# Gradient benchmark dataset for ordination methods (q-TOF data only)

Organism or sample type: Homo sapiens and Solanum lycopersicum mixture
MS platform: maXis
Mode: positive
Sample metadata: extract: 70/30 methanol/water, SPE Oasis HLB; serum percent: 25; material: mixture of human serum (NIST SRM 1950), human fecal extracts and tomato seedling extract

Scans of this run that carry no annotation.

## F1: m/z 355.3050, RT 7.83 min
77.040;8, 81.070;16, 91.053;40, 93.070;46, 94.074;8, 95.085;100, 105.070;37, 107.086;44, 109.100;54, 117.069;8, 119.084;29, 121.100;60, 131.086;8, 133.100;35, 135.115;41, 145.100;8, 147.117;44, 149.134;19, 161.133;19, 175.147;16, 189.162;9, 191.182;9, 203.176;11, 217.195;10, 219.209;11, 259.243;10, 260.248;8, 277.254;10

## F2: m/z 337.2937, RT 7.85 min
79.053;7, 81.068;16, 91.054;27, 93.069;39, 94.070;9, 95.047;7, 95.084;100, 96.088;15, 105.069;57, 107.084;65, 109.063;8, 109.101;33, 119.084;29, 121.100;66, 122.105;14, 133.102;48, 135.116;33, 139.112;10, 145.100;9, 147.115;35, 149.128;8, 151.112;10, 159.047;7, 159.115;6, 161.134;21, 175.146;14, 203.032;28, 259.240;9

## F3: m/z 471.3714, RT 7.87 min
123.116;5, 126.018;5, 134.058;6, 151.077;6, 160.046;9, 171.148;5, 173.057;18, 173.123;5, 178.051;34, 194.046;6, 196.061;22, 199.074;5, 213.083;8, 217.124;6, 261.061;8, 319.260;5, 321.277;100, 322.281;17, 356.328;12, 427.247;5, 454.334;7, 469.321;11

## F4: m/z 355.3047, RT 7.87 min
79.050;15, 81.068;25, 91.053;38, 93.069;70, 94.072;11, 95.084;100, 97.099;10, 105.069;89, 107.085;80, 109.100;68, 119.084;60, 121.100;82, 122.104;10, 123.114;20, 133.100;64, 134.105;12, 135.115;50, 147.117;47, 148.121;10, 149.132;27, 161.133;29, 163.149;15, 175.148;21, 189.161;10, 217.195;11, 259.242;15, 277.247;13, 295.267;9

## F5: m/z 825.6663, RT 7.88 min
321.275;2, 376.317;15, 377.266;7, 377.321;3, 469.326;2, 470.335;4, 471.344;100, 472.347;26, 473.350;5

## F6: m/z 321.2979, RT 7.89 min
79.051;8, 81.069;31, 87.043;10, 91.054;60, 93.068;45, 95.048;8, 95.085;100, 96.087;7, 97.065;9, 105.069;46, 107.085;41, 109.065;7, 109.100;53, 113.059;33, 117.069;21, 119.084;38, 121.100;30, 123.079;7, 123.116;19, 131.084;30, 133.100;39, 135.116;15, 145.101;24, 146.107;7, 147.115;14, 159.115;7, 161.130;7, 173.133;14

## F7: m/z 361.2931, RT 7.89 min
82.073;23, 91.058;48, 96.082;28, 98.973;69, 102.968;34, 108.043;25, 116.986;55, 132.065;24, 134.996;100, 143.081;24, 153.004;30, 168.120;25, 171.117;25, 180.118;31, 183.123;29, 184.157;28, 189.124;44, 190.117;34, 198.126;60, 229.110;26, 254.110;23, 292.032;24, 335.228;53

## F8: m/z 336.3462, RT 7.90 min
81.070;22, 91.051;17, 93.068;27, 95.085;100, 97.065;19, 97.099;27, 105.068;26, 107.088;21, 109.098;77, 110.102;13, 111.080;20, 111.116;12, 114.090;29, 119.086;43, 121.101;45, 123.118;26, 133.100;55, 135.116;43, 137.092;15, 139.110;14, 147.118;20, 149.132;14, 156.138;13, 161.132;24, 163.150;19, 175.149;18, 301.293;14, 319.294;15

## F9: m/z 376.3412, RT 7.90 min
81.031;32, 81.070;100, 91.052;51, 95.084;58, 100.049;29, 107.088;36, 116.990;30, 117.068;41, 119.089;41, 131.001;30, 137.122;32, 146.105;46, 150.993;40, 155.014;30, 158.026;30, 166.012;34, 178.992;33, 183.032;48, 188.011;30, 203.036;30, 208.999;30, 210.976;41, 217.193;33, 223.121;30, 235.102;40, 263.240;34, 357.311;41

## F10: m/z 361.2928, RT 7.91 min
77.041;13, 95.084;10, 98.973;100, 99.966;9, 107.084;8, 109.101;23, 110.104;12, 111.067;9, 116.987;53, 117.965;10, 121.100;14, 133.015;10, 135.116;12, 138.987;9, 153.009;19, 162.053;9, 163.151;13, 168.113;11, 175.024;9, 180.119;11, 189.123;19, 198.123;14, 318.210;9, 321.279;25, 322.295;11, 335.213;10, 336.223;13, 357.199;9

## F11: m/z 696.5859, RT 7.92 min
189.121;13, 198.127;29, 199.130;1, 207.132;2, 321.277;1, 358.262;95, 358.764;42, 359.265;11, 359.767;2, 360.259;2, 361.270;100, 362.273;10, 377.236;8, 378.239;2

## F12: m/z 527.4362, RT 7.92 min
95.084;2, 98.975;18, 109.098;3, 116.985;7, 121.101;2, 123.114;2, 134.996;7, 135.118;2, 149.133;2, 153.008;2, 168.116;3, 177.122;4, 180.116;3, 189.122;81, 190.124;3, 198.127;100, 199.131;5, 207.133;6, 210.138;3, 321.277;4, 335.224;6, 358.262;48, 358.764;22, 359.224;3, 359.264;7, 360.260;2, 377.235;32, 378.238;10
